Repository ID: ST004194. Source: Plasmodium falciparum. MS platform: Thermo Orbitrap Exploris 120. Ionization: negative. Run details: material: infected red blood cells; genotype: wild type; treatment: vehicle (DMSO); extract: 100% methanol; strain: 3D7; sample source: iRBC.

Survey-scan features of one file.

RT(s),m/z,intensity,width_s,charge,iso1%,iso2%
736,745.753,1.9e5,5,-,-,-
736,756.744,1.6e5,4,-,-,-
736,242.991,1.6e5,5,-,-,-
736,903.709,1.3e5,4,-,-,-
736,865.712,1.2e5,4,-,-,-
736,767.734,1.2e5,4,-,-,-
736,805.733,1.1e5,5,-,-,-
736,974.680,1.1e5,5,-,-,-
736,925.691,8.6e4,4,-,-,-
736,328.115,8.0e4,12,-,-,-
736,418.848,7.9e4,5,-,-,-
737,598.787,7.4e5,6,-,-,-
737,620.769,5.7e5,5,-,-,-
737,742.069,3.7e5,14,1,23,-
737,538.808,2.8e5,5,-,-,-
737,489.819,2.7e5,5,-,-,-
737,740.728,2.5e5,5,-,-,-
737,560.790,2.1e5,5,-,-,-
737,636.785,2.0e5,5,-,-,-
737,549.799,2.0e5,5,-,-,-
737,180.952,1.9e5,16,-,-,-
737,609.778,1.8e5,5,-,-,-
737,838.705,1.8e5,5,-,-,-
737,669.758,1.7e5,4,-,-,-
737,658.767,1.6e5,4,-,-,-
737,220.900,1.5e5,12,-,-,-
737,707.755,1.4e5,5,-,-,-
737,680.749,1.4e5,5,-,-,-
737,440.830,1.4e5,5,-,-,-
737,936.682,1.4e5,4,-,-,-
737,860.687,9.8e4,4,-,-,-
737,898.685,9.1e4,4,-,-,-
738,500.810,7.1e5,5,-,-,-
738,522.792,5.9e5,5,-,-,-
738,380.851,5.8e5,7,-,-,-
738,642.751,3.8e5,5,-,-,-
738,762.710,2.6e5,5,-,-,-
738,462.813,2.6e5,5,-,-,-
738,664.733,2.4e5,5,-,-,-
738,451.821,2.3e5,5,-,-,-
